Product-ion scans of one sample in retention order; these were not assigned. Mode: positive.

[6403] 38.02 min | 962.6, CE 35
[760.2|100; 597.2|74; 448.4|60; 611.6|59; 610.8|58; 596.3|48; 449.4|47; 874.1|46; 917.9|43; 778.3|39; 761.3|31; 919.6|30; 630.4|29; 612.6|27]

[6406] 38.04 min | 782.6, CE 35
[722.5|100; 723.4|25; 502.5|17; 598.6|15; 520.4|13; 721.6|12; 599.6|12; 764.4|7; 501.3|4; 621.9|3; 720.8|3]

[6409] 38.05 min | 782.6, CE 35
[503.9|100; 766.3|93; 724.2|90; 641.4|86; 643.7|81; 601.4|63; 520.4|61; 721.2|61; 502.2|53; 567.4|53; 459.5|52; 522.3|49; 756.1|47; 748.5|47]

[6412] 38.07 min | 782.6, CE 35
[722.5|100; 723.6|37; 721.9|28; 502.5|21; 520.3|9; 598.5|9; 599.6|7; 641.7|7; 764.6|6; 764.0|5; 466.5|4; 638.8|3]

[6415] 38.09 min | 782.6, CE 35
[725.5|100; 503.4|83; 724.4|65; 502.6|53; 766.5|53; 643.4|49; 522.6|47; 520.5|45; 666.9|39; 665.7|34; 721.7|30; 740.3|30; 746.5|29; 504.5|25]

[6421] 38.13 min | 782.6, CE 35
[504.6|100; 502.8|90; 522.5|72; 643.7|67; 459.4|57; 661.3|48; 724.8|47; 494.7|41; 766.5|39; 461.3|34; 538.3|30; 715.5|30; 558.8|29; 699.2|29]

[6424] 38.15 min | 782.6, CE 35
[722.4|100; 723.5|29; 502.4|16; 520.4|13; 598.5|11; 599.7|5; 639.5|4; 638.4|4]

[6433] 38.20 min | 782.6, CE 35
[522.6|100; 725.3|88; 643.8|82; 504.7|81; 766.2|80; 695.6|54; 462.5|41; 703.2|40; 680.6|38; 677.7|35; 699.5|34; 492.2|33; 528.3|33; 721.3|33]

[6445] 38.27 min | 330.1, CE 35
[301.2|100; 302.2|83; 273.2|40; 274.2|34; 316.2|27; 303.2|24; 276.2|21; 317.2|20; 300.2|17; 275.3|16; 315.1|13; 286.2|11; 272.1|9; 277.2|9]

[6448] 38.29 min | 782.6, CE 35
[722.4|100; 723.5|35; 502.4|20; 598.4|11; 599.6|11; 520.5|9; 721.4|9; 641.6|5; 763.7|5; 638.3|4; 576.3|4; 639.3|3]

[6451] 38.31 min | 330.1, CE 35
[301.2|100; 302.2|95; 273.2|43; 274.2|37; 316.2|29; 317.2|24; 300.2|22; 303.2|22; 276.2|21; 275.2|17; 272.1|13; 315.1|13; 286.2|12; 287.2|11]

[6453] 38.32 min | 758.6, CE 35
[599.5|100; 600.5|51; 601.4|12; 502.7|9; 739.5|7; 710.7|7; 478.3|6; 741.0|5; 497.8|5; 496.2|5; 615.8|4; 660.0|4; 501.4|4; 503.6|3]

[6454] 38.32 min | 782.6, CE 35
[722.4|100; 723.5|47; 502.5|24; 721.8|20; 520.5|18; 598.6|12; 599.7|8; 641.1|8; 639.6|5; 597.8|4; 519.7|4; 695.5|4; 762.8|4; 750.6|4]

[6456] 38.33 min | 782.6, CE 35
[765.3|100; 723.8|55; 502.7|44; 642.6|40; 600.5|40; 724.6|39; 520.3|37; 521.5|34; 752.3|31; 640.4|29; 722.8|27; 319.3|23; 503.6|19; 467.5|18]

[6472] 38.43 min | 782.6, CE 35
[722.4|100; 723.5|32; 502.5|17; 598.6|13; 520.5|10; 599.7|10; 721.3|7; 641.5|4; 585.3|3]

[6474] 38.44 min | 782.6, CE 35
[502.5|100; 503.5|93; 724.3|93; 520.5|74; 765.4|69; 642.5|69; 521.6|50; 600.5|42; 541.7|39; 641.8|33; 640.6|30; 737.5|26; 723.0|26; 725.0|26]

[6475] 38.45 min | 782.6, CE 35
[503.7|100; 522.5|94; 766.9|88; 502.5|81; 724.4|78; 766.1|60; 721.4|57; 641.8|52; 520.9|51; 739.1|49; 599.6|48; 521.6|44; 593.8|41; 579.8|39]

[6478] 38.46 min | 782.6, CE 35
[722.5|100; 723.6|43; 502.5|30; 721.6|23; 598.5|16; 520.4|6; 599.5|6; 589.5|6; 764.0|4; 639.3|4; 437.0|4; 526.7|3; 641.4|3; 385.4|3]

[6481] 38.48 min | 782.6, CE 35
[504.4|100; 766.5|57; 502.5|54; 724.8|45; 724.1|40; 741.7|36; 752.3|32; 643.3|28; 699.4|27; 641.5|27; 725.5|25; 522.5|24; 721.6|21; 520.5|21]

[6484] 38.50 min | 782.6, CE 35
[722.5|100; 723.5|36; 502.5|19; 641.5|11; 721.3|11; 520.3|10; 598.7|9; 640.5|6; 764.3|4; 597.6|4; 639.3|4; 577.5|4; 682.3|3]

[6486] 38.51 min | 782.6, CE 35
[723.1|100; 503.6|98; 724.2|91; 502.6|59; 765.6|58; 521.5|53; 642.1|47; 520.5|46; 642.8|39; 611.6|34; 574.6|25; 495.7|21; 745.4|19; 501.3|17]

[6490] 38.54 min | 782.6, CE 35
[722.6|100; 723.6|44; 502.4|35; 721.9|25; 598.6|22; 520.4|21; 599.7|15; 764.8|11; 642.6|9; 750.5|8; 695.2|8; 641.3|5; 719.4|5; 763.8|4]

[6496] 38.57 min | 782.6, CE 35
[722.4|100; 723.5|34; 502.5|17; 598.6|15; 599.4|11; 764.5|10; 520.5|9; 721.4|7; 736.3|5; 575.8|5; 763.3|4; 479.6|3; 638.9|3; 501.7|3]

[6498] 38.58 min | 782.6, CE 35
[502.3|100; 724.6|92; 765.3|51; 723.5|43; 642.5|42; 520.5|40; 611.7|27; 555.4|26; 615.5|21; 719.3|20; 640.6|18; 602.1|17; 525.3|17; 475.0|16]

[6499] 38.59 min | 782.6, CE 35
[504.6|100; 642.7|90; 724.6|88; 503.8|80; 502.4|73; 522.6|64; 644.1|63; 521.5|62; 643.5|61; 668.1|58; 766.6|54; 461.5|52; 699.7|44; 623.5|36]

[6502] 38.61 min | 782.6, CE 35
[722.4|100; 723.4|34; 520.5|10; 598.4|6; 502.5|6; 641.1|6; 764.4|5]

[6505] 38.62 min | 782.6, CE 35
[724.4|100; 641.5|72; 504.3|68; 502.4|68; 612.4|60; 725.7|52; 522.4|50; 496.1|41; 643.9|41; 721.3|33; 766.6|33; 752.5|30; 765.4|30; 461.5|24]

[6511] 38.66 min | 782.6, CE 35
[725.5|100; 502.8|81; 431.3|66; 504.6|66; 766.3|55; 641.3|49; 520.4|46; 686.7|46; 522.4|41; 642.9|39; 739.7|38; 699.1|36; 610.4|30; 643.8|28]

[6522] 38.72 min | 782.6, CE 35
[724.4|100; 765.5|97; 503.4|51; 723.2|48; 521.4|46; 642.4|38; 502.4|38; 639.9|37; 737.4|34; 520.5|29; 600.7|29; 386.6|26; 751.2|21; 720.5|18]

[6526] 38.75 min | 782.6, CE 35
[722.5|100; 723.5|41; 502.5|21; 721.8|16; 520.3|14; 598.7|12; 599.6|8; 641.6|5; 736.5|3; 763.5|3]

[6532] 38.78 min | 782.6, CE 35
[722.3|100; 723.6|26; 502.4|15; 598.5|12; 520.4|11; 599.4|7; 639.5|4; 764.7|3]

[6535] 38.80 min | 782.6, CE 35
[724.6|100; 520.5|79; 643.5|74; 504.6|65; 766.6|53; 502.4|47; 641.1|46; 503.4|42; 767.5|38; 630.6|37; 618.6|36; 725.6|34; 742.7|33; 522.5|32]

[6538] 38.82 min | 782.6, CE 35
[722.4|100; 723.4|41; 598.6|16; 520.3|11; 502.5|10; 721.4|10; 599.6|9; 641.4|8; 764.0|4; 597.9|3; 661.5|3; 576.3|3; 466.5|3; 478.4|3]

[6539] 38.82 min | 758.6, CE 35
[496.4|100; 601.6|90; 478.4|79; 600.5|56; 741.5|38; 520.2|37; 502.7|36; 503.4|34; 527.4|25; 617.2|22; 367.5|18; 716.5|17; 664.7|15; 248.4|14]

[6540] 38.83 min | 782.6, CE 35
[724.2|100; 502.5|43; 642.2|39; 503.5|38; 765.4|31; 730.5|27; 600.4|24; 642.8|21; 747.4|17; 520.4|16; 386.5|13; 749.5|12; 331.4|12; 521.5|12]

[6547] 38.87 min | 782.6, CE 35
[502.7|100; 724.7|77; 520.5|70; 504.3|58; 734.6|52; 766.5|51; 601.6|49; 521.5|46; 636.7|41; 748.6|35; 584.1|29; 448.4|28; 756.3|27; 703.5|26]

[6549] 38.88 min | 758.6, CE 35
[599.5|100; 600.5|39; 601.4|12; 496.6|11; 713.8|8; 502.7|5; 497.6|4; 694.4|4; 478.6|4; 711.5|4; 615.7|3; 245.3|3; 715.7|3]

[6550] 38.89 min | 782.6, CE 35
[722.5|100; 723.5|32; 502.4|20; 520.4|16; 598.5|15; 721.3|13; 641.3|11; 599.4|7; 759.0|5; 596.9|4; 500.6|3; 506.2|3]

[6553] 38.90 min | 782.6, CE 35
[766.4|100; 699.1|35; 522.5|34; 724.4|34; 502.4|23; 503.7|23; 725.6|19; 643.5|17; 748.7|17; 520.4|14; 401.2|14; 600.4|14; 504.7|13; 560.7|10]

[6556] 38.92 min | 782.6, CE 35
[722.5|100; 723.5|23; 502.3|18; 721.4|9; 598.5|7; 599.3|7; 520.5|5; 641.5|4]

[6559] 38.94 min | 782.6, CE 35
[724.3|100; 502.4|81; 766.4|60; 503.4|38; 522.4|37; 741.4|36; 521.5|35; 703.9|31; 520.3|30; 752.5|28; 725.3|28; 575.9|25; 641.7|25; 461.4|22]

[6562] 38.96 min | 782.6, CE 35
[722.4|100; 723.3|45; 502.5|20; 598.6|15; 721.4|13; 520.4|10; 599.7|7; 641.7|6; 735.8|5; 639.1|4; 597.9|4; 763.6|4]

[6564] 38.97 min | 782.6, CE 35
[723.6|100; 724.5|86; 502.4|77; 520.4|65; 503.2|54; 722.7|39; 521.4|39; 642.6|35; 736.9|34; 738.8|28; 747.4|26; 719.7|24; 600.6|24; 727.6|23]

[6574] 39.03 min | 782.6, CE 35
[722.3|100; 723.4|30; 598.5|14; 502.5|11; 520.3|8; 599.5|5; 641.6|3]

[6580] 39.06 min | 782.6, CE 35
[722.4|100; 723.4|51; 502.5|18; 598.6|15; 520.4|11; 388.5|7; 764.7|5; 599.4|5; 641.6|5; 721.3|4; 316.5|4; 573.3|4; 737.3|4; 447.1|3]

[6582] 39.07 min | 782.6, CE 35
[724.6|100; 502.5|54; 503.5|47; 520.4|35; 765.3|27; 600.6|21; 737.6|18; 458.3|17; 738.8|16; 766.1|16; 426.4|15; 599.6|13; 681.9|13; 620.0|13]

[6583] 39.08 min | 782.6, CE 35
[766.3|100; 502.5|94; 521.4|37; 767.3|36; 520.5|29; 724.4|28; 637.8|28; 503.4|28; 454.5|22; 643.9|19; 599.4|19; 487.5|19; 522.3|19; 601.8|18]

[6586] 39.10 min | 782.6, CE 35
[722.4|100; 723.4|36; 502.5|21; 598.6|9; 520.3|9; 721.3|9; 764.2|8; 597.7|7; 599.6|4; 641.4|4; 576.5|3]

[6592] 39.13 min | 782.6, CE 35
[722.5|100; 723.5|38; 502.5|20; 598.4|14; 520.5|13; 721.8|13; 599.5|6; 641.6|6; 574.4|4; 764.5|3; 763.6|3; 576.5|3]

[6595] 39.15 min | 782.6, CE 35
[643.7|100; 725.5|66; 724.3|60; 521.6|50; 576.7|39; 520.4|37; 522.6|37; 503.8|28; 575.3|27; 766.8|26; 612.7|25; 565.3|25; 502.3|24; 742.0|23]

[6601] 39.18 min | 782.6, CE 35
[521.4|100; 504.5|98; 522.5|89; 738.1|75; 575.6|72; 741.6|66; 601.4|61; 725.6|57; 656.6|57; 461.5|52; 457.3|51; 766.3|39; 642.9|38; 767.3|36]

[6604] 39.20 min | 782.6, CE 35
[722.5|100; 723.6|56; 502.6|32; 721.5|22; 598.6|16; 520.3|14; 641.4|7; 599.6|6; 639.8|5; 573.6|5; 523.8|4; 764.6|4; 574.6|3; 684.7|3]

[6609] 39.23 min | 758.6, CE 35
[599.5|100; 600.6|38; 601.5|11; 496.5|7; 715.6|6; 697.4|5; 502.6|5; 501.9|5; 740.4|4; 521.6|3; 712.3|3]

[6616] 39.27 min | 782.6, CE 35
[722.4|100; 723.4|38; 502.6|18; 598.5|12; 599.5|11; 520.5|9; 764.3|5; 695.3|4; 721.2|4]

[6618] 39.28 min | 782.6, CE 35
[724.5|100; 723.3|67; 502.6|47; 765.2|45; 575.4|40; 600.4|33; 722.5|28; 705.5|18; 642.2|16; 671.8|15; 457.3|15; 737.3|14; 521.0|13; 709.4|13]

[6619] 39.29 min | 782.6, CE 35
[724.4|100; 766.7|74; 520.5|73; 504.5|58; 524.4|57; 502.4|55; 641.5|50; 479.3|46; 706.0|46; 601.6|46; 331.7|44; 765.4|42; 481.9|41; 741.7|35]

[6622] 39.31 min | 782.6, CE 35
[722.5|100; 723.5|39; 721.7|21; 502.5|21; 520.4|12; 764.6|7; 598.6|5; 597.8|4; 574.6|4; 599.6|3]

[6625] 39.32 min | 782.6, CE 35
[725.5|100; 504.3|85; 724.6|50; 575.4|49; 766.3|49; 502.5|44; 503.2|41; 752.2|40; 520.4|39; 423.5|36; 654.5|33; 287.3|32; 522.3|30; 550.6|28]

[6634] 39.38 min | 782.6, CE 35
[722.4|100; 723.6|33; 502.6|20; 520.4|15; 598.5|12; 721.6|10; 599.6|7; 641.3|5; 639.7|3; 337.7|3]

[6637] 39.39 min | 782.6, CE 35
[520.5|100; 503.5|45; 458.5|41; 724.8|36; 521.5|35; 504.5|31; 502.5|27; 616.9|25; 522.4|23; 725.4|23; 766.7|22; 576.4|22; 724.1|20; 351.4|18]

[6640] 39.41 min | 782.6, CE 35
[722.4|100; 723.4|33; 502.4|23; 598.5|14; 520.5|12; 721.3|9; 599.6|8; 478.9|7; 764.7|4; 641.6|3; 763.2|3]

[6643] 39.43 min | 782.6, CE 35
[724.6|100; 502.4|78; 504.5|77; 522.4|65; 766.0|64; 503.9|62; 461.5|55; 738.7|49; 735.5|48; 643.6|45; 521.6|42; 601.4|40; 626.5|40; 766.7|40]

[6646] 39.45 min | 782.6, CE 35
[722.5|100; 723.4|34; 721.7|34; 598.5|18; 520.4|11; 502.4|6; 641.4|5; 639.2|5; 599.5|5; 718.6|5; 764.5|4; 738.6|3; 385.5|3]

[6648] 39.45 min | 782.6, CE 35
[724.4|100; 765.6|31; 521.3|25; 503.6|23; 502.4|20; 458.6|16; 642.6|13; 697.6|13; 520.5|12; 599.7|11; 597.6|11; 443.6|9; 461.4|9; 604.3|9]

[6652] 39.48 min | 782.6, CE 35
[722.5|100; 723.5|35; 502.5|21; 721.8|12; 599.1|7; 641.5|7; 520.5|5; 599.8|5; 764.2|4; 597.7|4; 598.5|4]

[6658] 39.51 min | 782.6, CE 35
[722.3|100; 723.5|37; 502.5|19; 598.6|13; 520.5|11; 599.5|10; 638.4|4; 482.9|4; 736.8|3; 771.4|3]

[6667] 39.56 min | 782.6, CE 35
[725.5|100; 503.6|84; 520.5|67; 766.5|65; 504.5|64; 752.2|62; 522.3|61; 724.7|38; 521.4|34; 502.3|33; 373.5|31; 748.4|29; 643.7|28; 617.4|28]

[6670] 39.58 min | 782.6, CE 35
[722.4|100; 723.5|40; 721.7|19; 502.4|18; 520.5|12; 599.4|12; 598.5|12; 764.4|9; 640.9|6; 641.7|5; 695.6|5; 701.6|4; 604.5|4; 766.2|3]

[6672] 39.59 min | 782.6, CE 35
[723.4|100; 724.6|71; 503.3|57; 502.2|43; 520.8|28; 521.7|26; 765.8|24; 765.1|24; 600.6|19; 720.4|18; 722.4|18; 599.0|17; 642.6|15; 670.5|15]

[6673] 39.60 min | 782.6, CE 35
[724.6|100; 643.3|88; 522.6|79; 502.4|76; 654.1|61; 461.4|45; 520.3|45; 766.7|40; 599.8|38; 672.8|38; 686.7|36; 504.5|35; 295.1|32; 725.6|30]

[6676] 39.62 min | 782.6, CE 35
[722.4|100; 723.5|31; 502.4|24; 721.5|15; 598.5|8; 520.4|8; 599.6|6; 641.5|6; 764.2|4]

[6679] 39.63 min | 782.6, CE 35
[766.2|100; 725.4|63; 504.7|40; 643.5|38; 459.0|36; 502.7|33; 724.2|27; 601.4|25; 641.4|23; 503.6|22; 703.9|22; 417.5|22; 318.5|19; 522.3|19]

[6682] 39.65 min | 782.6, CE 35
[722.3|100; 723.4|28; 502.5|14; 598.5|8; 599.4|6; 520.4|6]

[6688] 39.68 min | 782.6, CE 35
[722.4|100; 723.5|50; 598.5|21; 502.5|19; 599.6|11; 520.4|11; 721.4|7; 641.3|6; 597.4|3; 763.5|3]

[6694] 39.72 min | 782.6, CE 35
[722.5|100; 723.5|36; 598.3|23; 502.4|21; 721.7|20; 520.5|11; 599.4|10; 764.6|9; 641.1|8; 641.8|8; 577.5|4; 504.1|3; 458.5|3]

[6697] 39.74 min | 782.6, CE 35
[725.3|100; 504.7|90; 724.6|87; 503.3|75; 461.4|74; 521.0|62; 643.5|59; 766.2|42; 686.9|38; 678.7|33; 721.3|32; 739.5|31; 522.3|30; 646.5|30]

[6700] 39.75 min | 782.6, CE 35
[722.4|100; 723.5|41; 598.6|17; 502.5|16; 721.5|11; 599.4|11; 520.4|10; 641.6|5; 597.5|4; 719.0|3; 524.5|3]

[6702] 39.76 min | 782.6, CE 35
[723.7|100; 724.6|90; 502.5|65; 503.4|50; 765.4|28; 313.7|26; 521.7|18; 739.6|18; 317.3|17; 600.6|17; 545.2|16; 405.5|15; 578.9|14; 611.5|13]

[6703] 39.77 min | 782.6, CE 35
[502.5|100; 724.4|99; 504.7|70; 725.5|59; 766.9|57; 601.3|53; 643.5|51; 520.5|41; 599.6|33; 748.4|30; 503.4|29; 634.5|26; 720.9|26; 522.3|24]

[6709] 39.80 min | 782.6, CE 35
[724.4|100; 766.7|90; 502.5|67; 522.5|58; 503.6|47; 686.4|42; 641.6|39; 520.0|37; 643.3|33; 478.8|32; 725.6|32; 521.4|28; 600.7|23; 619.9|19]

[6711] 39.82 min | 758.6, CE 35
[599.5|100; 600.5|33; 601.6|8; 496.3|8; 715.3|7; 602.9|7; 502.5|5; 716.4|5; 739.6|4; 433.2|4; 617.6|3; 697.6|3; 695.7|3]

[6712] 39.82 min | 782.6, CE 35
[722.4|100; 723.4|56; 598.6|14; 502.4|11; 520.3|9; 764.0|6; 599.6|5; 721.4|5; 437.3|4; 528.6|3]

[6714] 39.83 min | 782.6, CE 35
[723.2|100; 724.5|98; 502.6|91; 503.5|61; 600.7|47; 521.5|40; 599.8|36; 520.4|19; 765.3|15; 470.5|11; 536.8|11; 766.0|10; 737.5|10; 348.4|10]

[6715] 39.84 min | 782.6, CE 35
[724.2|100; 504.6|77; 503.5|48; 522.6|47; 502.4|44; 561.6|33; 541.6|33; 766.8|33; 725.3|28; 316.2|27; 618.5|27; 642.8|26; 521.4|23; 682.7|23]

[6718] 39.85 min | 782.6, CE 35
[722.5|100; 723.5|32; 502.5|20; 520.4|13; 721.8|13; 599.6|12; 598.5|11]

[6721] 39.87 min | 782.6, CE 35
[503.4|100; 724.5|74; 766.5|65; 502.4|64; 725.5|64; 765.2|50; 723.4|34; 521.4|34; 520.6|31; 642.1|27; 522.4|27; 686.6|22; 655.5|20; 643.4|18]

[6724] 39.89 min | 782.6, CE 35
[722.4|100; 723.4|41; 502.4|20; 520.4|14; 598.5|9; 597.8|5; 641.5|4; 503.7|4; 599.6|4]

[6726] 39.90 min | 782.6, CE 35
[724.4|100; 503.6|58; 521.5|33; 502.3|30; 520.5|29; 723.4|21; 765.0|14; 385.2|10; 600.4|9; 707.6|8; 667.6|8; 751.6|8; 642.6|7; 760.9|7]

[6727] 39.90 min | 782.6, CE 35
[503.8|100; 520.6|93; 502.4|80; 725.1|54; 723.0|43; 766.5|38; 461.4|38; 642.0|28; 504.5|27; 522.4|27; 752.9|22; 600.6|21; 640.5|21; 365.1|21]

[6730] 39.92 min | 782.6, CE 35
[722.5|100; 723.5|51; 721.8|32; 502.5|28; 598.7|22; 641.6|9; 597.4|7; 599.6|6; 763.4|5; 764.4|5; 737.4|4; 520.4|3]

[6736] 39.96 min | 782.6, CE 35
[722.4|100; 723.4|35; 502.5|22; 598.4|21; 721.8|17; 520.5|14; 599.5|8; 641.5|4]

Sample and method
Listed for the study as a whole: Medicago truncatula, blank sample
Acquired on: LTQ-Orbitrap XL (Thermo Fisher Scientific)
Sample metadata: tissue: shoot; treatment: 13C-labeled; organism: Medicago truncatula; cultivar: Jemalong A17
Study: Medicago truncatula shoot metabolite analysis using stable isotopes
